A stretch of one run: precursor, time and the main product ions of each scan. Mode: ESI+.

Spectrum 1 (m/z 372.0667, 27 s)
104.992 | 4 / 196.035 | 100 / 197.039 | 7 / 221.003 | 10 / 372.066 | 10

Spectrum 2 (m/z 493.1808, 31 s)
103.052 | 5 / 120.080 | 100 / 121.084 | 10 / 131.048 | 4 / 152.069 | 20 / 166.085 | 56

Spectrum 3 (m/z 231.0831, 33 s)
92.048 | 2 / 93.035 | 6 / 96.079 | 2 / 98.975 | 2 / 110.059 | 37 / 111.042 | 5 / 125.008 | 3 / 126.010 | 2 / 134.057 | 4 / 139.019 | 3 / 140.015 | 2 / 142.084 | 8 / 152.070 | 25 / 173.083 | 4 / 185.024 | 3 / 229.161 | 4 / 231.083 | 100

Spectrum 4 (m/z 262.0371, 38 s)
108.023 | 17 / 108.043 | 100 / 109.030 | 7 / 125.048 | 9 / 126.012 | 10 / 136.069 | 6 / 140.069 | 13 / 140.994 | 5 / 164.070 | 6 / 170.996 | 5 / 182.082 | 25 / 259.024 | 5

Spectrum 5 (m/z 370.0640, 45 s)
125.000 | 16 / 126.011 | 100 / 126.036 | 29 / 126.093 | 7 / 128.011 | 9 / 141.000 | 10 / 144.021 | 29 / 144.084 | 10 / 147.049 | 7 / 152.070 | 5 / 156.024 | 33 / 157.027 | 7 / 158.082 | 5 / 160.084 | 5 / 167.019 | 5 / 169.042 | 6 / 178.052 | 5 / 182.022 | 6 / 184.028 | 5 / 185.122 | 6 / 201.044 | 50 / 206.061 | 5 / 209.029 | 9 / 214.045 | 7 / 259.104 | 7

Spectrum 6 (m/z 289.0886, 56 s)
84.079 | 3 / 125.003 | 8 / 126.011 | 4 / 151.027 | 3 / 207.050 | 3 / 231.083 | 58 / 232.087 | 4 / 245.076 | 3 / 289.088 | 100

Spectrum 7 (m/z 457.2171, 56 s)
146.059 | 19 / 159.092 | 5 / 188.069 | 100 / 189.073 | 10 / 205.096 | 9

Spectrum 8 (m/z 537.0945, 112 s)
177.044 | 4 / 195.053 | 5 / 203.045 | 4 / 219.057 | 5 / 221.067 | 15 / 291.077 | 21 / 305.092 | 6 / 349.082 | 100 / 350.083 | 14

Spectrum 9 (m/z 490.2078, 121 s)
167.041 | 6 / 183.031 | 5 / 196.084 | 6 / 211.074 | 10 / 223.075 | 11 / 227.100 | 6 / 253.025 | 6 / 255.100 | 74 / 256.111 | 15 / 257.107 | 6 / 265.121 | 6 / 272.129 | 35 / 273.118 | 11 / 297.145 | 38 / 298.147 | 13 / 314.113 | 6 / 314.176 | 100 / 315.175 | 30 / 378.948 | 5 / 447.684 | 6 / 455.180 | 6 / 490.206 | 18

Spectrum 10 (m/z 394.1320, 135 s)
102.949 | 5 / 134.071 | 6 / 135.044 | 7 / 135.082 | 15 / 137.057 | 27 / 138.063 | 6 / 145.064 | 13 / 151.077 | 10 / 158.072 | 5 / 227.107 | 6 / 241.084 | 6 / 255.098 | 100 / 256.110 | 19 / 265.124 | 13 / 272.126 | 19 / 282.134 | 6 / 295.126 | 5 / 297.148 | 86 / 298.152 | 20 / 299.162 | 9 / 314.179 | 18 / 315.157 | 8 / 315.177 | 8 / 394.135 | 15

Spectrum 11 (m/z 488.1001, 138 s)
111.019 | 35 / 113.028 | 14 / 126.011 | 25 / 135.051 | 11 / 144.023 | 9 / 152.014 | 13 / 156.022 | 12 / 165.020 | 10 / 167.027 | 10 / 184.041 | 13 / 193.017 | 68 / 194.018 | 11 / 199.051 | 18 / 209.008 | 10 / 218.012 | 20 / 227.046 | 30 / 239.026 | 21 / 240.028 | 10 / 253.038 | 100 / 254.040 | 19 / 255.033 | 13 / 268.050 | 31 / 297.149 | 17 / 314.173 | 39 / 315.180 | 11 / 338.086 | 10 / 352.053 | 9 / 384.088 | 11

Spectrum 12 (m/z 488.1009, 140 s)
107.059 | 7 / 111.019 | 60 / 112.018 | 7 / 125.003 | 7 / 126.014 | 22 / 141.001 | 11 / 151.044 | 7 / 167.028 | 22 / 193.016 | 49 / 194.018 | 7 / 195.021 | 11 / 199.056 | 22 / 213.036 | 7 / 218.009 | 25 / 227.046 | 27 / 228.102 | 7 / 239.015 | 12 / 240.026 | 9 / 253.038 | 100 / 254.040 | 21 / 255.034 | 7 / 268.045 | 25 / 282.064 | 7 / 310.158 | 10 / 314.176 | 11 / 338.089 | 7 / 350.094 | 7 / 384.083 | 11

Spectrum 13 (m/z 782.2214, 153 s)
113.028 | 6 / 126.011 | 10 / 152.016 | 9 / 156.022 | 9 / 167.027 | 20 / 167.081 | 6 / 184.042 | 20 / 195.021 | 9 / 199.053 | 33 / 201.043 | 35 / 227.048 | 100 / 228.051 | 10 / 239.017 | 4 / 240.030 | 8 / 241.037 | 5 / 293.038 | 5 / 318.065 | 4 / 324.058 | 5 / 350.091 | 7 / 352.053 | 17 / 384.078 | 90 / 385.081 | 19 / 386.076 | 9 / 396.043 | 7 / 428.068 | 32 / 429.072 | 6

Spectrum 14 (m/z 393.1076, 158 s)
100.993 | 6 / 126.127 | 8 / 133.015 | 5 / 149.020 | 8 / 158.999 | 6 / 159.034 | 8 / 160.048 | 5 / 163.026 | 15 / 177.044 | 28 / 181.043 | 8 / 189.043 | 7 / 195.055 | 24 / 203.062 | 8 / 207.051 | 11 / 217.022 | 100 / 218.025 | 10 / 221.069 | 35 / 233.068 | 17 / 235.057 | 5 / 239.080 | 9 / 247.087 | 10 / 251.082 | 40 / 265.096 | 29 / 277.090 | 17 / 291.107 | 12 / 335.101 | 58 / 336.107 | 16 / 393.107 | 66

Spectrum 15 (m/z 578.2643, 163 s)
103.039 | 25 / 131.073 | 4 / 133.087 | 23 / 141.018 | 5 / 147.066 | 11 / 175.099 | 5 / 177.111 | 11 / 191.091 | 6 / 207.125 | 4 / 235.122 | 7 / 239.016 | 9 / 364.164 | 6 / 382.176 | 9 / 384.171 | 21 / 385.182 | 7 / 385.211 | 12 / 386.215 | 4 / 402.183 | 100 / 403.184 | 26 / 407.186 | 6

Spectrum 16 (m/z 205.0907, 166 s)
98.974 | 5 / 100.991 | 42 / 119.001 | 31 / 124.988 | 8 / 137.011 | 45 / 139.052 | 7 / 143.002 | 8 / 145.016 | 58 / 146.022 | 8 / 148.060 | 4 / 149.010 | 5 / 155.021 | 9 / 161.012 | 11 / 161.064 | 8 / 163.028 | 100 / 164.034 | 6 / 179.022 | 10 / 181.038 | 65 / 182.042 | 5 / 183.076 | 9 / 187.029 | 5 / 189.043 | 53 / 190.042 | 5 / 193.041 | 5

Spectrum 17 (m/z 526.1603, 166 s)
106.064 | 100 / 128.051 | 26 / 134.058 | 9 / 146.061 | 9 / 147.092 | 26 / 160.041 | 34 / 173.069 | 18 / 174.059 | 80 / 175.085 | 38 / 189.070 | 30 / 191.086 | 26 / 192.068 | 14 / 201.067 | 23 / 209.092 | 10 / 213.065 | 11 / 216.082 | 9 / 218.088 | 9 / 220.107 | 14 / 259.070 | 23 / 261.103 | 19 / 262.091 | 17 / 264.095 | 17 / 279.114 | 24 / 289.095 | 10 / 307.109 | 69 / 324.137 | 66 / 333.088 | 31 / 350.114 | 22

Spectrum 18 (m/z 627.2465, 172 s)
393.207 | 4 / 451.213 | 100 / 452.217 | 20 / 627.247 | 15

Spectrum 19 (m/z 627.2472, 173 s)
393.210 | 4 / 451.214 | 100 / 452.218 | 20 / 627.247 | 12

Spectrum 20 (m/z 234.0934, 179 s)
100.991 | 16 / 104.026 | 7 / 115.005 | 8 / 119.004 | 22 / 133.018 | 15 / 137.008 | 13 / 139.050 | 14 / 145.014 | 44 / 149.013 | 11 / 150.992 | 16 / 151.025 | 28 / 157.016 | 7 / 161.010 | 7 / 161.065 | 16 / 163.027 | 100 / 164.032 | 8 / 169.001 | 11 / 169.040 | 9 / 177.040 | 16 / 179.023 | 12 / 181.037 | 74 / 189.042 | 45 / 190.046 | 7 / 195.053 | 15 / 207.054 | 94 / 208.068 | 7 / 221.066 | 8 / 225.071 | 13

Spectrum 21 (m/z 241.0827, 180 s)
100.991 | 46 / 115.004 | 20 / 117.038 | 15 / 119.001 | 37 / 133.016 | 25 / 137.009 | 22 / 139.051 | 36 / 145.017 | 23 / 146.044 | 12 / 150.993 | 20 / 151.028 | 48 / 155.020 | 12 / 159.035 | 21 / 161.064 | 28 / 163.027 | 78 / 169.001 | 16 / 169.037 | 24 / 177.041 | 30 / 181.037 | 100 / 182.042 | 11 / 189.041 | 16 / 195.015 | 10 / 195.052 | 23 / 203.053 | 13 / 207.055 | 99 / 208.055 | 11 / 221.068 | 17 / 233.067 | 18

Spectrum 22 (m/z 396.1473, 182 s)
107.048 | 45 / 119.048 | 6 / 151.075 | 100 / 152.078 | 8 / 316.190 | 30 / 317.194 | 5

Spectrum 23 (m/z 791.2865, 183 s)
151.074 | 9 / 316.191 | 100 / 317.194 | 19 / 396.148 | 46 / 397.153 | 9

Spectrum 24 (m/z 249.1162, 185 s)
100.990 | 19 / 119.001 | 15 / 137.012 | 16 / 139.051 | 7 / 145.017 | 29 / 161.010 | 4 / 161.064 | 12 / 163.027 | 58 / 179.022 | 6 / 181.037 | 66 / 183.076 | 12 / 189.043 | 37 / 205.037 | 4 / 205.091 | 7 / 207.053 | 100 / 208.056 | 7 / 225.064 | 14 / 227.103 | 6 / 233.069 | 40 / 234.070 | 5

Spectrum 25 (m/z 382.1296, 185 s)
107.048 | 80 / 108.052 | 5 / 119.047 | 6 / 137.059 | 100 / 138.061 | 7 / 217.015 | 32 / 218.020 | 6 / 234.045 | 5 / 302.173 | 37 / 303.177 | 5 / 382.133 | 6

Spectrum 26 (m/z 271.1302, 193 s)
100.990 | 16 / 119.001 | 13 / 137.012 | 17 / 139.052 | 5 / 145.017 | 27 / 161.010 | 6 / 161.065 | 13 / 163.027 | 43 / 174.070 | 7 / 179.023 | 7 / 181.038 | 64 / 183.078 | 7 / 189.043 | 42 / 190.051 | 4 / 205.036 | 6 / 207.053 | 100 / 208.055 | 7 / 211.043 | 4 / 225.066 | 17 / 231.052 | 4 / 233.070 | 43 / 249.117 | 9 / 251.079 | 64 / 252.082 | 7 / 271.127 | 6

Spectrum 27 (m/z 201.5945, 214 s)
96.081 | 33 / 110.097 | 100 / 121.030 | 38 / 122.037 | 43 / 134.041 | 17 / 147.039 | 16 / 149.049 | 21 / 150.032 | 20 / 153.023 | 20 / 160.040 | 17 / 164.055 | 18 / 174.037 | 27 / 176.042 | 17 / 177.021 | 21 / 177.047 | 19 / 178.020 | 21 / 184.049 | 16 / 190.028 | 18 / 191.061 | 30

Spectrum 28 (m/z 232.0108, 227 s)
121.038 | 9 / 122.025 | 5 / 133.040 | 19 / 134.047 | 100 / 135.051 | 4 / 149.034 | 74 / 150.042 | 48 / 151.044 | 5 / 164.006 | 6 / 165.011 | 5 / 181.004 | 7 / 182.017 | 8 / 184.045 | 24 / 199.031 | 54 / 200.037 | 58 / 201.044 | 9 / 215.007 | 4 / 232.010 | 20

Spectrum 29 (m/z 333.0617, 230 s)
198.078 | 8 / 209.109 | 4 / 212.096 | 12 / 213.102 | 21 / 225.066 | 5 / 226.073 | 39 / 227.076 | 7 / 227.117 | 12 / 229.098 | 15 / 240.089 | 24 / 241.096 | 100 / 242.100 | 19 / 255.112 | 23 / 256.114 | 6 / 283.108 | 13 / 284.110 | 4

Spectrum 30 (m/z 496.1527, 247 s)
277.021 | 5 / 292.085 | 7 / 347.123 | 5 / 364.159 | 4 / 382.174 | 17 / 384.171 | 39 / 385.171 | 10 / 402.180 | 100 / 403.185 | 25 / 416.196 | 80 / 417.199 | 24 / 437.236 | 4

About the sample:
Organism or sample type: Homo sapiens
Instrument: maXis
Study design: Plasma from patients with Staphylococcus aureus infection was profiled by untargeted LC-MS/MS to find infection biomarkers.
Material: plasma
Data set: S aureus infection biomarkers
